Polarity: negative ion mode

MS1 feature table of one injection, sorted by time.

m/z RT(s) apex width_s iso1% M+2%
587.234 272 2.5e1 6 - -
535.001 272 2.4e1 3 - -
545.034 272 2.4e1 4 - -
285.000 272 1.9e1 3 - -
1026.305 272 1.8e1 3 - -
548.004 272 5.5e1 4 - -
525.060 272 5.1e1 3 - -
926.156 272 3.8e1 3 - -
152.902 272 3.3e1 3 - -
550.008 272 1.6e1 4 - -
916.177 273 6.0e1 3 - -
511.068 273 3.7e1 2 - -
487.125 273 2.5e1 3 - -
183.024 273 1.8e1 5 - -
115.924 273 1.8e1 7 - -
633.071 273 9.3e0 7 - -
510.064 274 5.2e1 6 - -
501.168 274 4.6e1 4 - -
205.125 274 1.3e1 3 - -
465.648 275 6.1e0 3 - -
729.238 275 1.3e1 4 - -
811.300 276 5.1e0 5 - -
103.924 276 1.5e1 6 - -
680.080 276 1.2e1 3 - -
798.248 276 8.1e0 4 - -
640.165 278 2.8e1 4 - -
372.038 278 1.3e1 4 - -
134.989 278 1.3e1 4 - -
117.933 278 9.1e0 9 - -
795.259 278 5.4e1 4 - -
960.368 279 3.2e1 4 - -
385.119 279 4.9e1 4 - -
206.974 279 1.8e1 6 - -
754.224 279 1.7e1 6 - -
976.398 280 1.9e1 5 - -
102.951 280 2.3e1 16 - -
567.205 280 1.4e1 4 - -
607.166 281 6.3e1 3 - -
161.050 281 6.1e0 4 - -
773.226 282 6.1e0 5 - -
759.266 282 8.1e0 5 - -
615.207 283 1.0e1 4 - -
146.943 283 2.1e1 4 - -
592.163 283 6.1e0 4 - -
162.990 284 1.3e1 5 - -
573.253 284 7.1e0 4 - -
454.024 284 4.7e1 2 - -
578.110 285 3.5e1 2 - -
113.026 285 5.1e0 3 - -
761.278 285 1.0e1 6 - -
174.885 285 8.1e0 5 - -
717.279 286 5.3e1 6 - -
115.922 286 1.8e1 5 - -
405.187 286 1.8e1 3 - -
134.990 286 1.2e1 10 - -
115.004 286 8.2e0 3 - -
206.979 286 1.6e1 3 - -
162.983 286 1.3e1 7 - -
474.169 287 1.1e1 4 - -
761.278 287 1.0e1 6 - -
1027.275 287 1.5e1 3 - -
558.069 288 2.3e1 3 - -
517.070 288 6.2e1 5 - -
889.207 288 4.0e1 4 - -
530.105 288 1.2e1 5 - -
440.050 288 1.2e1 3 - -
593.095 289 6.9e1 3 - -
387.174 289 5.0e1 3 - -
605.052 289 2.4e1 5 - -
612.055 289 1.7e1 2 - -
663.974 289 8.1e0 4 - -
753.228 289 6.7e1 5 45 -
146.941 289 1.6e1 4 - -
537.172 289 8.3e0 4 - -
173.877 290 6.1e0 5 - -
195.069 290 2.0e1 5 - -
761.261 290 1.2e1 5 - -
913.352 291 1.1e1 5 - -
112.986 291 6.1e0 5 - -
510.076 291 3.7e1 3 - -
965.338 292 3.3e1 2 - -
457.990 293 1.8e1 4 - -
757.077 293 1.5e1 5 - -
166.069 294 6.6e1 4 - -
193.057 294 5.2e1 10 - -
137.013 294 5.1e1 33 - -
463.949 294 4.5e1 8 - -
780.045 294 4.0e1 4 - -
351.016 294 3.0e1 7 - -
1110.116 294 2.4e1 5 - -
477.067 294 1.9e1 7 - -
526.012 294 1.9e1 3 - -
809.311 294 1.7e1 6 - -
1041.209 294 5.8e1 4 - -
1465.152 294 5.1e1 3 - -
1126.068 294 5.0e1 5 - -
357.141 294 4.7e1 6 - -
437.008 294 3.7e1 6 - -
1808.250 294 3.6e1 2 - -
371.070 294 3.4e1 3 - -
115.921 294 2.2e1 5 - -
1147.385 294 2.1e1 4 - -
781.070 294 2.1e1 5 - -
178.066 295 6.6e1 4 - -
1057.179 295 6.4e1 3 61 -
747.064 295 6.1e1 3 - -
1042.189 295 4.1e1 4 - -
238.057 295 3.5e1 3 - -
849.005 295 3.4e1 5 - -
1125.071 295 3.4e1 4 - -
151.043 295 3.2e1 3 - -
617.063 295 3.1e1 3 - -
150.035 295 2.7e1 5 - -
769.034 295 2.1e1 6 - -
693.132 295 1.6e1 5 - -
695.150 295 6.6e1 5 - -
748.071 295 6.4e1 4 - -
823.308 295 6.2e1 5 - -
768.059 295 4.3e1 5 - -
1094.125 295 3.8e1 5 - -
740.069 295 3.5e1 4 - -
206.096 295 2.1e1 4 - -
753.227 296 4.4e1 8 - -
833.008 296 3.6e1 4 - -
342.117 296 3.4e1 4 - -
490.962 296 1.9e1 6 - -
351.162 297 6.9e1 4 - -
307.175 298 3.3e1 3 - -
816.007 298 1.4e1 4 - -
829.015 299 1.3e1 5 - -
699.131 299 2.8e1 6 - -
729.063 299 2.8e1 5 - -
349.007 299 2.7e1 4 - -
815.017 299 2.0e1 6 - -
420.999 300 5.4e1 4 - -
134.023 300 4.3e1 3 - -
187.945 300 4.1e1 5 - -
615.216 300 2.8e1 6 - -
723.148 300 2.5e1 6 - -
943.358 300 2.5e1 5 - -
665.135 300 4.3e1 3 - -
143.955 300 4.1e1 5 - -
231.939 300 3.5e1 3 - -
135.047 300 2.4e1 4 - -
562.141 300 2.2e1 5 - -
766.058 300 1.5e1 3 - -
709.100 301 6.3e0 4 - -
117.932 303 1.3e1 8 - -
571.260 304 3.5e1 3 - -
146.941 304 1.7e1 6 - -
672.295 304 1.7e1 4 - -
618.111 304 5.4e1 3 - -
731.249 304 1.2e1 4 - -
265.090 305 6.1e0 4 - -
103.920 305 1.0e1 3 - -
389.130 306 6.5e1 5 - -
505.141 306 1.9e1 6 - -
178.983 306 8.1e0 4 - -
811.291 306 1.2e1 4 - -
695.192 307 9.4e0 4 - -
119.055 307 3.8e1 4 - -
807.281 307 2.9e1 6 - -
532.092 307 1.4e1 6 - -
409.194 308 3.3e1 3 - -
852.329 308 9.1e0 4 - -
615.227 309 3.2e1 6 - -
514.120 309 3.1e1 3 - -
657.125 309 1.8e1 2 - -
483.984 309 9.1e0 3 - -
619.262 309 8.1e0 6 - -
711.161 309 8.1e0 6 - -
262.857 309 6.1e0 5 - -
257.136 309 3.8e1 3 - -
851.343 310 1.2e1 4 - -
100.936 310 1.1e1 8 - -
812.283 310 6.1e0 5 - -
841.311 310 1.1e1 6 - -
680.148 311 1.2e1 4 - -
821.327 312 2.5e1 3 - -
341.107 312 1.7e1 2 - -
533.170 312 5.3e1 5 - -
515.141 312 2.3e1 3 - -
447.191 312 9.8e0 4 - -
761.256 313 1.1e1 4 - -
514.117 313 3.7e1 5 - -
649.252 313 2.5e1 3 - -
823.305 313 2.5e1 7 - -
101.025 313 9.1e0 7 - -
112.988 313 9.1e0 6 - -
775.251 314 7.0e1 5 30 -
415.207 314 3.8e1 3 - -
454.198 314 1.2e1 3 - -
178.986 314 7.9e0 3 - -
996.341 314 1.8e1 3 - -
162.986 314 1.5e1 3 - -
551.181 314 1.5e1 4 - -
492.091 314 9.0e0 6 - -
979.367 315 6.7e1 5 - -
206.977 315 1.7e1 4 - -
121.033 315 3.6e1 3 - -
535.312 315 2.9e1 4 - -
115.921 315 1.4e1 3 - -
554.080 316 2.3e1 4 - -
754.240 316 1.4e1 5 - -
763.280 316 2.5e1 3 - -
103.925 316 1.4e1 4 - -
460.081 317 3.4e1 5 - -
515.013 318 6.8e1 5 21 -
416.115 318 6.6e1 4 - -
462.431 318 5.6e1 2 - -
926.199 318 4.5e1 3 - -
518.023 318 4.4e1 3 - -
941.222 318 3.7e1 5 - -
948.180 318 3.5e1 3 - -
152.898 318 2.6e1 4 - -
807.326 318 2.2e1 8 - -
467.393 318 9.4e0 4 - -
532.067 318 5.3e1 5 - -
972.270 318 2.2e1 3 - -
207.039 318 1.2e1 5 - -
533.021 319 7.3e1 4 35 -
745.310 319 5.9e1 3 - -
482.080 319 3.8e1 5 - -
557.012 319 2.6e1 5 - -
290.991 319 1.6e1 5 - -
725.225 319 1.1e1 4 - -
535.158 319 2.0e1 4 - -
115.924 319 1.8e1 5 - -
633.250 319 1.1e1 5 - -
223.070 320 5.4e1 4 - -
601.244 320 2.4e1 4 - -
746.324 320 2.2e1 4 - -
611.006 320 1.8e1 4 - -
635.080 320 9.1e0 3 - -
419.139 320 6.6e1 4 - -
811.300 320 1.5e1 5 - -
677.151 321 6.9e1 5 - -
133.018 321 1.5e1 10 - -
162.990 321 1.0e1 5 - -
777.334 321 5.2e1 5 - -
759.260 321 4.7e1 5 - -
514.123 322 2.5e1 2 - -
778.347 322 2.0e1 4 - -
757.247 322 5.6e1 6 52 -
761.292 322 2.3e1 4 - -
494.074 323 9.1e0 3 - -
179.115 324 2.2e1 4 - -
417.163 324 2.9e1 4 - -
699.258 324 1.2e1 4 - -
484.074 325 3.0e1 6 - -
401.135 325 1.3e1 3 - -
190.928 325 1.2e1 5 - -
678.147 326 2.8e1 5 - -
708.098 326 2.1e1 5 - -
694.107 327 2.1e1 4 - -
717.097 327 2.1e1 4 - -
677.135 327 5.0e1 4 - -
732.096 327 1.3e1 5 - -
681.381 328 3.7e1 5 - -
162.983 328 1.5e1 7 - -
671.246 328 7.1e0 5 - -
137.012 329 5.2e1 126 - -
207.031 329 6.8e0 3 - -
661.253 329 9.1e0 5 - -
875.279 329 8.1e0 4 - -
103.922 330 1.2e1 13 - -
759.266 330 2.9e1 5 - -
100.939 330 1.2e1 7 - -
174.882 330 1.0e1 3 - -
229.021 330 8.2e0 5 - -
112.989 331 1.4e1 8 - -
125.100 331 8.1e0 4 - -
217.870 331 7.1e0 4 - -
146.943 332 1.7e1 18 - -
660.261 332 9.1e0 4 - -
561.325 332 6.1e0 5 - -
825.309 333 2.7e1 3 30 -
223.062 333 1.7e1 5 - -
556.111 333 6.1e0 3 - -
757.234 333 3.0e1 8 - -
543.176 333 2.1e1 6 - -
257.135 333 1.9e1 4 - -
223.068 333 1.6e1 5 - -
851.328 333 1.5e1 5 - -
659.297 333 6.1e0 4 - -
162.989 334 1.3e1 6 - -
190.934 334 9.7e0 6 - -
621.355 334 8.1e0 5 - -
122.066 334 7.1e0 3 - -
535.317 335 3.3e1 7 - -
145.935 335 1.5e1 13 - -
480.090 335 1.0e1 4 - -
429.179 335 6.1e0 3 - -
102.952 336 3.0e1 29 - -
837.319 336 2.4e1 8 - -
103.925 336 1.3e1 4 - -
178.981 336 1.1e1 4 - -
183.017 338 1.4e1 12 - -
678.145 338 1.8e1 10 - -
776.302 338 1.4e1 6 - -
523.352 339 2.8e1 5 - -
178.850 339 6.1e0 2 - -
745.269 339 2.7e1 2 - -
387.174 340 3.5e1 3 - -
190.930 340 1.4e1 4 - -
838.337 340 1.3e1 9 - -
225.119 341 5.9e1 6 - -
822.326 341 1.2e1 5 - -
767.367 341 7.1e0 6 - -
162.983 341 1.4e1 4 - -
181.129 342 2.1e1 4 - -
103.922 342 1.6e1 12 - -
836.353 342 2.8e1 4 - -
100.935 342 1.4e1 5 - -
190.933 342 1.3e1 4 - -
118.996 343 7.1e0 9 - -
587.159 343 3.9e1 4 - -
427.165 343 3.6e1 3 - -
133.018 343 1.1e1 5 - -
112.986 343 8.1e0 3 - -
636.263 343 7.1e0 5 - -
599.263 344 1.1e1 4 - -
172.870 344 6.3e0 4 - -
775.325 344 6.5e1 4 - -
510.110 344 4.8e1 4 - -
603.289 344 4.7e1 3 - -
521.336 344 4.7e1 5 - -
601.273 345 6.2e1 6 - -
664.266 345 3.1e1 5 - -
546.119 345 2.5e1 5 - -
524.353 345 6.1e0 3 - -
787.247 345 2.4e1 5 - -
523.381 345 1.8e1 6 - -
679.157 345 1.1e1 7 - -
223.065 346 3.4e1 3 - -
808.056 346 1.3e1 5 - -
795.337 346 9.1e0 7 - -
851.314 346 2.3e1 3 - -
777.312 346 1.8e1 7 - -
617.260 346 1.2e1 4 - -
708.099 347 1.5e1 4 - -
178.981 347 1.1e1 6 - -
841.326 347 1.0e1 2 - -
115.927 347 2.3e1 4 - -
691.092 348 2.7e1 2 - -
839.309 348 2.5e1 6 - -
779.313 349 2.3e1 5 - -
823.321 349 1.7e1 3 - -
206.977 350 2.2e1 17 - -
100.936 350 1.6e1 5 - -
183.021 350 1.4e1 3 - -
190.932 351 1.5e1 6 - -
145.934 351 1.1e1 6 - -
677.153 351 2.4e1 4 - -
117.937 351 1.2e1 5 - -
803.279 352 1.5e1 6 - -
523.351 352 4.2e1 6 - -
554.116 352 7.4e0 4 - -
520.337 353 1.7e1 3 - -
134.989 354 1.7e1 9 - -
125.877 354 7.1e0 5 - -
162.987 354 1.7e1 12 - -
118.998 355 1.0e1 6 - -
521.332 356 6.3e1 6 - -
519.324 357 7.1e1 7 30 -
100.939 357 1.3e1 7 - -
145.933 358 9.1e0 5 - -
959.292 358 7.2e1 3 - -
633.251 359 4.8e1 3 - -
117.933 359 1.9e1 7 - -
821.308 359 1.1e1 4 - -
1312.471 360 5.3e1 3 - -
564.082 360 2.0e1 3 - -
545.023 360 1.8e1 3 - -
546.076 360 6.3e1 3 - -
518.086 360 5.4e1 7 - -
152.897 360 5.0e1 6 - -
344.906 360 3.0e1 6 - -
617.265 360 2.8e1 3 - -
336.049 360 2.7e1 5 - -
1454.314 360 1.8e1 5 - -
994.180 360 1.7e1 4 - -
558.071 361 6.0e1 4 - -
496.104 361 4.9e1 3 - -
573.037 361 4.8e1 5 - -
971.234 361 4.2e1 5 - -
970.239 361 4.0e1 5 - -
1122.397 361 1.9e1 5 - -
210.904 361 1.6e1 3 - -
601.998 361 1.4e1 3 - -
873.265 361 6.6e1 5 - -
573.047 361 5.9e1 5 - -
248.856 361 4.7e1 5 - -
984.280 361 4.1e1 4 - -
1094.384 361 3.9e1 4 91 -
627.002 361 3.6e1 5 - -
444.099 361 3.5e1 4 - -
226.881 361 3.1e1 4 - -
1500.288 361 2.6e1 5 - -
115.927 361 2.3e1 4 - -
